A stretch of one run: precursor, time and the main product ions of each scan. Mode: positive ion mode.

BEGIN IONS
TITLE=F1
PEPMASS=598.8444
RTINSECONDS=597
90.9755 365
158.9636 197
200.9541 117
226.9528 999
294.9384 132
313.2776 192
337.1087 105
362.9242 187
363.9326 182
430.9132 192
END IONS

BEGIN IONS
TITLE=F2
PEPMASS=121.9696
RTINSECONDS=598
82.0639 999
83.0616 884
105.0688 807
END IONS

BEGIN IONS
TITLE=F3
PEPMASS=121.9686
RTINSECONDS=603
98.9470 55
121.9660 999
END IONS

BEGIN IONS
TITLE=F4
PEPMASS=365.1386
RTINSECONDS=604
85.9953 44
90.9764 562
109.0891 58
158.9630 382
161.0206 57
185.8835 45
226.9513 999
228.9608 65
299.1215 45
365.1391 401
END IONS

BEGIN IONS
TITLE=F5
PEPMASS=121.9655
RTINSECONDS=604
120.9876 63
121.9655 999
122.0736 59
122.0939 32
END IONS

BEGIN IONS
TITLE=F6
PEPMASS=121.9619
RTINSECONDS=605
83.0633 62
121.9656 999
END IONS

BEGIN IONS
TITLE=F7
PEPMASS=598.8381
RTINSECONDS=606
90.9738 147
158.9655 512
184.8868 105
200.9595 91
226.9516 999
362.9253 236
430.9058 131
464.9095 81
464.9480 109
596.3828 81
END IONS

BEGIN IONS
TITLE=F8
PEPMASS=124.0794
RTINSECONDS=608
80.0527 340
83.0592 999
END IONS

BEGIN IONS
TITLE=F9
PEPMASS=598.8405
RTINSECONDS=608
90.9769 414
120.9858 134
158.9644 812
226.9534 999
294.9403 120
331.9425 104
362.9276 430
430.9125 247
504.9219 109
580.5663 139
END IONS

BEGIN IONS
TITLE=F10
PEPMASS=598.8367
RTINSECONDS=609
90.9764 223
158.9644 306
226.9505 999
267.0900 85
362.9243 552
368.9503 80
430.9212 231
447.0223 115
464.9726 105
556.9046 83
END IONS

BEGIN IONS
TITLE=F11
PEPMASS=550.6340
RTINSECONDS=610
200.9324 15
226.9529 55
243.9424 15
296.3283 22
298.3509 111
343.1721 15
482.9991 17
530.6580 15
547.3778 16
550.6289 999
END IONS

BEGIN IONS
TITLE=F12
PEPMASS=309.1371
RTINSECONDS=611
125.0928 368
172.9799 999
174.0112 280
194.0454 403
240.9625 438
243.9370 368
265.1922 403
307.1648 683
END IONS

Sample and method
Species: Homo sapiens
Acquired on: impact
Study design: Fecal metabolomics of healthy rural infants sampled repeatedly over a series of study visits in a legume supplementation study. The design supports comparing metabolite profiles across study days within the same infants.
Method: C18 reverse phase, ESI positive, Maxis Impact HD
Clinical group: healthy
Extract: ethanol-water (9:1)
Time: day 24
Material: feces
Data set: Malawi Legume Study
Tags: Stool, metabolomics
Accession: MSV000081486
